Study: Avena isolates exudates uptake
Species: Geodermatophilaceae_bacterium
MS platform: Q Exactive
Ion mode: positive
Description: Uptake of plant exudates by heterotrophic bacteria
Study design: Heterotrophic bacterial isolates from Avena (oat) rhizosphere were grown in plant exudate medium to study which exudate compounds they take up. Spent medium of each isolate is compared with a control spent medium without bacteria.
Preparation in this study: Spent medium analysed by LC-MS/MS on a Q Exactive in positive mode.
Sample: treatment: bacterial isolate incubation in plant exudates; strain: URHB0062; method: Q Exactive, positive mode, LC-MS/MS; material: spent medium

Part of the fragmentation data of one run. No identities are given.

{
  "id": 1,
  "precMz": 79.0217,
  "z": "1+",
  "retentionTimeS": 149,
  "data": [[61.0117,238],[62.0195,57],[62.9909,33],[63.9988,769],[79.0221,999]]
}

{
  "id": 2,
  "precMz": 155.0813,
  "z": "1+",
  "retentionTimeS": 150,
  "data": [[58.0662,531],[81.0707,58],[86.0610,147],[95.0500,43],[95.0612,170],[96.0452,220],[109.0655,55],[109.0766,43],[111.0446,47],[113.0715,200],[123.0447,56],[123.0558,51],[126.0555,83],[136.0760,147],[137.0712,116],[138.0791,239],[141.0665,42],[155.0819,999]]
}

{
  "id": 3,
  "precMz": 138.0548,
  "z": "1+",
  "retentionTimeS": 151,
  "data": [[67.0552,14],[69.0344,16],[78.0347,49],[80.0505,15],[81.0708,28],[82.0662,29],[83.0612,33],[83.0866,11],[93.0706,14],[95.0375,22],[96.0452,19],[108.0451,44],[109.0529,156],[110.0241,12],[110.0608,181],[120.0451,28],[121.0765,15],[138.0554,999]]
}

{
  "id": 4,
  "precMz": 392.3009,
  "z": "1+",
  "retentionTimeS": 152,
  "data": [[56.0506,999],[57.0709,54],[71.0865,65],[102.0557,87],[149.0239,130],[150.0272,35],[392.3017,283]]
}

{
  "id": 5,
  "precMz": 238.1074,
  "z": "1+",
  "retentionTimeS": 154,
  "data": [[56.0501,16],[60.0454,129],[72.0454,242],[88.0401,48],[89.0606,114],[103.0398,36],[121.0652,205],[130.0504,21],[133.0868,33],[135.0805,22],[136.0762,29],[174.0923,28],[175.0771,23],[192.1030,28],[238.1078,999]]
}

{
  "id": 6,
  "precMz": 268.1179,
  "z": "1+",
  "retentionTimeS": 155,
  "data": [[51.9916,21],[60.0455,45],[72.0453,999],[82.9447,24],[89.9511,21],[93.9873,25],[102.0557,125],[105.0340,130],[111.0557,23],[123.0445,23],[127.0402,27],[130.0864,99],[137.0599,97],[161.1561,23],[250.1098,39],[268.1184,283]]
}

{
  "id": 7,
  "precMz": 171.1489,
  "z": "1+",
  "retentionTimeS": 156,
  "data": [[55.0553,32],[70.0661,457],[72.0454,494],[83.0864,117],[89.0717,938],[97.0404,28],[112.0762,280],[120.9084,19],[125.0715,22],[126.0553,22],[131.0535,21],[136.9507,20],[153.0668,23],[154.1234,26],[171.1497,999]]
}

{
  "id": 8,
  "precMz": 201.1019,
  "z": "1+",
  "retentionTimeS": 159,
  "data": [[69.0457,34],[72.0456,15],[85.8878,14],[95.0611,26],[97.0402,18],[102.0921,35],[114.1535,15],[116.0501,29],[118.0657,86],[126.0133,15],[130.0655,83],[137.0713,236],[142.1607,14],[145.1019,13],[145.1170,11],[184.1004,118],[185.1037,19],[201.1029,999]]
}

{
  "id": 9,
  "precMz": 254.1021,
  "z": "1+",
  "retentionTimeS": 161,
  "data": [[60.0455,217],[72.0454,164],[88.0398,78],[89.0609,27],[91.9723,23],[98.9849,137],[103.0400,54],[130.0507,31],[133.0871,38],[137.0603,247],[150.0553,36],[152.0711,45],[165.0547,52],[191.0708,51],[198.9429,25],[212.8575,34],[236.0942,34],[254.1028,999]]
}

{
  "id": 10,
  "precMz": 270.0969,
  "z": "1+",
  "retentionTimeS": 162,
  "data": [[57.9249,24],[60.0454,186],[68.0507,28],[114.0634,28],[147.0914,29],[166.0504,48],[176.0717,46],[181.0505,70],[204.0661,63],[222.0773,30],[247.7591,31],[252.0877,127],[270.0976,999]]
}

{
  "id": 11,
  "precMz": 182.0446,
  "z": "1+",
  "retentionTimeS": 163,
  "data": [[62.9943,19],[80.0502,83],[82.0661,26],[95.0135,87],[100.0514,39],[108.0450,174],[110.0606,129],[136.0394,194],[136.0759,31],[137.0713,30],[139.0877,23],[150.9834,25],[154.0500,228],[163.0510,26],[164.0345,491],[175.1309,23],[182.0467,999]]
}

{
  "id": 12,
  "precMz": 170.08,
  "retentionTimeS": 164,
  "data": [[72.0453,150],[83.0863,22],[89.0717,254],[110.0606,41],[134.0604,122],[152.0710,999],[153.0742,69],[170.0816,313]]
}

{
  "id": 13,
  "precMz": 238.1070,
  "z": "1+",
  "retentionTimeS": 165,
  "data": [[60.0453,54],[72.0453,999],[74.0609,57],[86.0609,53],[102.0556,97],[107.0498,175],[149.0600,57],[190.0866,48],[220.0973,54],[238.1078,276]]
}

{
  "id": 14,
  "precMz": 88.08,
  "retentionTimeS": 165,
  "data": [[70.0661,293],[71.0694,6],[72.0453,38],[88.0765,999]]
}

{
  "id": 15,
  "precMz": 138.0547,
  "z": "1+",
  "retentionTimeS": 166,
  "data": [[56.9369,20],[65.0395,57],[67.0553,107],[80.0502,39],[80.9188,23],[81.0705,37],[82.0661,128],[83.0612,109],[83.0862,51],[93.0342,40],[93.0703,39],[95.0866,35],[110.0608,559],[111.0446,485],[112.0481,33],[120.0448,180],[121.0523,34],[138.0553,999]]
}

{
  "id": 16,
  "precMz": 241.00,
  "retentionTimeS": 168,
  "data": [[52.0703,25],[133.8843,31],[213.9926,310],[223.9774,132],[232.0045,160],[241.0039,999]]
}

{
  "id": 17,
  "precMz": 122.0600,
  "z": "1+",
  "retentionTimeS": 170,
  "data": [[53.0397,45],[67.0552,29],[94.0659,999],[95.0499,249],[95.0691,52],[122.0606,459]]
}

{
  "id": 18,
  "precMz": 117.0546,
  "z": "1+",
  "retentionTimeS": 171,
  "data": [[53.0032,45],[53.0396,126],[55.0189,833],[56.0504,39],[57.0345,49],[58.0662,112],[59.0502,231],[59.0739,45],[69.0344,999],[70.0380,23],[70.0660,25],[71.0501,425],[81.0343,40],[85.0402,28],[88.0765,61],[100.0761,29]]
}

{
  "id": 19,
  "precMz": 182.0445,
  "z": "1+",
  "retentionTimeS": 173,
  "data": [[69.0342,19],[71.0500,77],[82.0288,14],[82.0659,33],[83.0864,14],[94.0663,20],[95.0136,99],[100.0511,36],[108.0450,223],[110.0606,112],[136.0398,221],[136.0760,17],[138.0551,27],[154.0502,353],[154.1228,15],[163.0502,36],[164.0345,504],[182.0453,999]]
}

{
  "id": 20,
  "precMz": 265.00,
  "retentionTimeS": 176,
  "data": [[223.9775,383],[241.9878,999],[256.0037,296],[265.0038,883]]
}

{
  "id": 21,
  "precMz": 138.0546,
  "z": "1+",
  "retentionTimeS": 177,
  "data": [[65.0395,48],[67.0552,86],[68.0504,35],[79.0551,51],[80.0502,58],[82.0660,160],[83.0613,58],[93.0708,53],[95.0501,49],[108.0452,45],[110.0606,692],[111.0445,542],[120.0449,88],[128.0460,34],[138.0553,999]]
}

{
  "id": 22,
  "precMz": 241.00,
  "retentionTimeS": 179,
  "data": [[108.9431,28],[122.9569,29],[138.1350,31],[142.1592,29],[148.0537,32],[213.9932,311],[223.9774,130],[229.0384,29],[232.0035,164],[241.0037,999]]
}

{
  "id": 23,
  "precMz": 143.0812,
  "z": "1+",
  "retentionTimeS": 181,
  "data": [[55.0552,27],[60.0453,105],[68.0505,22],[72.0816,229],[83.0864,28],[84.0455,25],[95.0609,23],[96.0813,92],[97.0771,21],[101.0712,19],[117.0833,21],[126.0554,20],[143.0818,999]]
}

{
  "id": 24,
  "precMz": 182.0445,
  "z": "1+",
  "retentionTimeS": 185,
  "data": [[83.0863,84],[87.8618,58],[90.1025,60],[91.0075,67],[100.0513,125],[108.0452,155],[110.0603,79],[121.1018,133],[136.0398,353],[145.0380,67],[154.0500,256],[164.0345,384],[164.0716,83],[182.0453,999]]
}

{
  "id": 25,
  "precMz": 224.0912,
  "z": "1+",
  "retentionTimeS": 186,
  "data": [[51.0490,42],[60.0454,103],[107.0502,121],[161.0602,133],[224.0920,999]]
}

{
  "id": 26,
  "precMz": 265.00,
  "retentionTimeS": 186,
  "data": [[196.9662,23],[223.9772,373],[241.9879,999],[256.0036,237],[265.0038,770]]
}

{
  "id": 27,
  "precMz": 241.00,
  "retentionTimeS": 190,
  "data": [[130.1309,21],[213.9926,208],[223.9780,108],[232.0034,155],[241.0038,999]]
}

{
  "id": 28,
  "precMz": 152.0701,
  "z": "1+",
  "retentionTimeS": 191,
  "data": [[58.0661,126],[59.0739,125],[80.0501,34],[89.0604,45],[94.0417,24],[102.0127,22],[104.0498,52],[105.0583,88],[106.0665,31],[108.0452,28],[120.0448,198],[121.0489,26],[133.0529,210],[134.0604,999],[135.0640,96],[152.0704,168]]
}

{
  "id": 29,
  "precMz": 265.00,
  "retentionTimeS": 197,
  "data": [[223.9772,379],[241.9881,999],[256.0037,254]]
}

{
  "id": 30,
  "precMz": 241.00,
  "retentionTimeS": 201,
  "data": [[60.0454,102],[62.9239,77],[183.1384,95],[187.9778,89],[212.8625,113],[213.9935,999],[223.9778,601],[232.0032,927],[237.0353,87]]
}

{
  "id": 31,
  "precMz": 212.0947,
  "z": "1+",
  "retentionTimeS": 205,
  "data": [[83.1040,37],[88.0764,62],[90.0923,85],[172.9936,45],[188.9869,45],[212.0956,999]]
}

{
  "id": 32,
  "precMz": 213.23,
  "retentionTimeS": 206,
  "data": [[57.0707,50],[60.9274,40],[88.0766,381],[213.2329,999]]
}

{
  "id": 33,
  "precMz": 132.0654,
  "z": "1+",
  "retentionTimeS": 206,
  "data": [[58.0299,50],[60.0455,999],[68.0504,41],[72.0452,65],[73.0294,133],[84.0452,34],[86.0605,33],[89.0605,30],[91.0554,46],[101.0355,53],[113.1461,26],[114.0556,35],[114.0915,27],[132.0663,220]]
}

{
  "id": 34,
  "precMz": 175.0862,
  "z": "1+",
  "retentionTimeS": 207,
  "data": [[53.8999,45],[59.0503,80],[84.0454,56],[94.0662,63],[98.9851,344],[130.0656,689],[132.0450,650],[156.1394,119],[157.0764,364],[158.0608,999],[175.0871,406]]
}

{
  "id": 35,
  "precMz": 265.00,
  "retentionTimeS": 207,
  "data": [[196.9663,20],[223.9772,391],[241.9881,999],[256.0037,269]]
}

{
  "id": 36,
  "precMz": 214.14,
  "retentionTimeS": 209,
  "data": [[64.9323,23],[74.0973,50],[88.0767,64],[214.1420,999]]
}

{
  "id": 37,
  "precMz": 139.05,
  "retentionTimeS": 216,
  "data": [[83.0612,30],[93.0454,25],[98.9850,29],[111.0558,21],[121.0401,999],[121.0770,27],[139.0507,283]]
}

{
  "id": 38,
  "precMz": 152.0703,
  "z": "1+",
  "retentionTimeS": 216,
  "data": [[58.0662,178],[59.0740,254],[101.9637,34],[106.0657,40],[109.0763,41],[133.0012,32],[134.0605,999],[135.0640,66],[152.0708,700]]
}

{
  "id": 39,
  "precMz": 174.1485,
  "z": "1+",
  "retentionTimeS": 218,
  "data": [[59.0502,54],[74.0129,7],[81.0707,12],[86.0609,10],[96.0813,11],[98.0972,185],[98.9849,44],[114.0919,17],[116.1077,83],[130.0656,8],[131.0490,7],[132.0448,11],[145.0651,31],[156.0660,10],[156.1388,126],[157.0757,8],[158.0603,14],[174.1494,999]]
}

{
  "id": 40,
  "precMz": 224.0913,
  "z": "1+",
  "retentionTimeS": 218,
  "data": [[60.0454,133],[72.0453,209],[88.0402,81],[90.0557,39],[107.0498,207],[119.0493,15],[120.0448,27],[122.0606,96],[130.0503,9],[133.0653,27],[160.0760,30],[161.0602,42],[165.0555,44],[178.0863,49],[188.0706,14],[189.0557,11],[206.0822,50],[224.0923,999]]
}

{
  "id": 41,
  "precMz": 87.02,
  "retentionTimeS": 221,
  "data": [[69.9933,999],[70.0661,346],[87.0197,480]]
}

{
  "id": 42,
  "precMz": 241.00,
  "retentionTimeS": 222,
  "data": [[53.0305,90],[60.0454,468],[86.0701,102],[213.9929,999],[223.9777,441],[232.0045,846],[238.0363,120]]
}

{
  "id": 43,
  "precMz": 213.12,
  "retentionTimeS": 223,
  "data": [[72.9153,38],[88.0766,251],[90.0922,44],[113.0071,36],[213.1237,999]]
}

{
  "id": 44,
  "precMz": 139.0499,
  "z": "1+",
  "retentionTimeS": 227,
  "data": [[93.0456,36],[95.0611,21],[121.0402,999],[122.0436,34],[139.0507,329]]
}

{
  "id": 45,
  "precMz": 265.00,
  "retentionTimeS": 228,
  "data": [[223.9773,385],[241.9880,999],[256.0038,273]]
}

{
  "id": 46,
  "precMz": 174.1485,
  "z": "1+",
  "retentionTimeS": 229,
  "data": [[55.0553,9],[59.0502,40],[60.0454,6],[70.0663,7],[81.0707,10],[86.0608,7],[87.0451,15],[89.0599,7],[98.0972,168],[98.9849,44],[99.1005,7],[114.0918,8],[116.1076,78],[132.0666,7],[144.1007,7],[156.1388,97],[169.2005,7],[174.1494,999]]
}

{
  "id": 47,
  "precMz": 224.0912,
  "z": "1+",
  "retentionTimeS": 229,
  "data": [[60.0455,128],[72.0454,189],[88.0402,75],[90.0556,31],[107.0500,202],[120.0452,29],[122.0605,103],[130.0501,20],[133.0647,16],[151.1572,17],[160.0761,54],[161.0600,68],[165.0549,27],[177.1271,16],[178.0864,15],[189.0548,16],[206.0820,66],[224.0925,999]]
}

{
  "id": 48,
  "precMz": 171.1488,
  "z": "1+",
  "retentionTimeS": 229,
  "data": [[72.0453,495],[83.0864,146],[89.0718,985],[171.1497,999]]
}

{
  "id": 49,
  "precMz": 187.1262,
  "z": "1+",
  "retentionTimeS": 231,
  "data": [[69.0345,32],[83.0865,108],[88.0224,999],[124.0377,30],[187.1272,364]]
}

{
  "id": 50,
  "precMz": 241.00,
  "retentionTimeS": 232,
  "data": [[60.0455,37],[67.9789,20],[213.9929,288],[223.9775,86],[232.0035,185],[241.0039,999]]
}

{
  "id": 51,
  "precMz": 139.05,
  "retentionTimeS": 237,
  "data": [[83.0864,54],[93.0455,58],[95.0610,21],[121.0402,999],[122.0438,25],[139.0506,287]]
}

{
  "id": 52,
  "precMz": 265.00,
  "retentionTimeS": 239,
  "data": [[196.9672,50],[223.9774,370],[241.9881,999],[256.0038,240]]
}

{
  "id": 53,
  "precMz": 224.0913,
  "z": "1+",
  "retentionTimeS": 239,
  "data": [[60.0454,71],[72.0453,135],[88.0402,23],[107.0498,124],[122.0605,119],[133.0661,24],[161.0601,114],[165.0558,23],[178.0866,28],[192.9229,19],[206.0817,39],[224.0923,999]]
}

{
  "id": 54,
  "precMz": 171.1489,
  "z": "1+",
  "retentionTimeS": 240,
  "data": [[72.0454,532],[83.0863,86],[89.0718,999],[90.0754,28],[171.1498,903]]
}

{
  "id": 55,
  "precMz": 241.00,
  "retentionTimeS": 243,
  "data": [[62.0588,19],[79.9697,18],[139.9148,19],[140.1694,19],[196.9464,18],[207.9665,20],[213.9932,220],[223.9778,124],[232.0040,186],[241.0040,999]]
}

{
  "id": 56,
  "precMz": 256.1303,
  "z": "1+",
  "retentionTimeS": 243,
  "data": [[54.0730,24],[74.0122,30],[125.0712,40],[156.1392,135],[174.1494,999],[175.1527,32],[256.1316,132]]
}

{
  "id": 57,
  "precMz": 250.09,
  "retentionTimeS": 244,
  "data": [[55.9805,45],[76.9248,60],[80.9189,52],[98.9851,923],[100.8628,61],[108.8679,69],[135.0560,268],[137.0461,238],[203.7739,63],[223.9771,256],[228.0899,67],[232.0839,999],[241.9881,817]]
}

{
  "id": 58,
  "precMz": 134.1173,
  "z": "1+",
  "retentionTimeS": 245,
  "data": [[56.0505,89],[70.0660,35],[73.0656,25],[74.0609,332],[79.0552,24],[96.8996,20],[98.0972,999],[99.1001,28],[106.0661,39],[107.0864,27],[114.9171,21],[116.1077,286],[134.1179,423]]
}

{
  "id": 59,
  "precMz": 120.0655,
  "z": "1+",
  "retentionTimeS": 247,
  "data": [[60.0455,999],[93.0457,25],[102.0556,149],[120.0657,38]]
}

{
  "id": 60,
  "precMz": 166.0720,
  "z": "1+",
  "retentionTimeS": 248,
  "data": [[80.8834,18],[149.0241,43],[166.0729,999]]
}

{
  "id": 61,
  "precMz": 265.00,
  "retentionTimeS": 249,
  "data": [[223.9773,398],[241.9880,999],[256.0040,297]]
}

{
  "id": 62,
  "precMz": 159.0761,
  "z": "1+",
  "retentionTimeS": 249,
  "data": [[60.0455,308],[72.0454,33],[88.8682,30],[93.0454,109],[114.0554,110],[114.0925,34],[123.0555,115],[132.0660,999],[133.0699,36],[141.0667,55],[159.0770,146]]
}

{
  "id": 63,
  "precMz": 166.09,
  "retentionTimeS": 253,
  "data": [[61.9349,29],[73.0697,29],[149.0236,128],[149.0967,37],[166.0869,999]]
}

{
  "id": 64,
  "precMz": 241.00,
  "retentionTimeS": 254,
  "data": [[64.0284,17],[212.8528,24],[213.9932,270],[223.9781,114],[232.0040,201],[241.0040,999]]
}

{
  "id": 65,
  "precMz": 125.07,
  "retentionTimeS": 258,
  "data": [[97.0404,109],[108.0689,52],[111.0213,127],[125.0715,999]]
}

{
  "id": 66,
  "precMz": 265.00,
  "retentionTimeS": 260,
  "data": [[223.9776,327],[241.9883,999],[256.0039,270]]
}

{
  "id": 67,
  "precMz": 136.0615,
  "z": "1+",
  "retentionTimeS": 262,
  "data": [[51.0328,12],[78.0513,16],[94.0659,17],[136.0623,999]]
}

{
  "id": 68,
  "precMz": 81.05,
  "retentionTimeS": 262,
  "data": [[52.0193,30],[53.0397,23],[54.0349,999],[65.9946,28],[79.0552,37]]
}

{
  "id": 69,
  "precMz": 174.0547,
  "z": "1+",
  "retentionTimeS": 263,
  "data": [[59.0500,34],[98.0972,33],[98.9850,106],[132.0658,34],[156.1390,27],[174.0555,999]]
}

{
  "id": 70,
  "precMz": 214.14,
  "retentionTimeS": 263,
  "data": [[74.0972,92],[88.0766,305],[197.1287,63],[214.1425,999]]
}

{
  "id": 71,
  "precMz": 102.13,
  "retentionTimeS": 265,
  "data": [[58.0661,42],[59.0614,999],[60.0454,44],[60.0584,20],[60.0648,67],[74.0973,46],[84.0818,47],[102.1284,278]]
}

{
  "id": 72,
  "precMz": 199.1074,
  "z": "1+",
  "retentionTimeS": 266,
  "data": [[69.0709,147],[74.0974,975],[100.0765,281],[111.1177,153],[137.8661,25],[151.0869,31],[181.0969,25],[199.1082,999]]
}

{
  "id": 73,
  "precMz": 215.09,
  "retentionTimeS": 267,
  "data": [[50.9578,17],[74.0974,115],[76.0766,102],[116.1080,199],[215.0896,999]]
}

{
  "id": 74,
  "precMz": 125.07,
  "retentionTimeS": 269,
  "data": [[67.0428,6],[69.0456,53],[80.0503,22],[82.0660,35],[83.0615,7],[97.0404,142],[97.0770,9],[107.0611,10],[108.0451,6],[108.0689,86],[111.0214,39],[125.0714,999]]
}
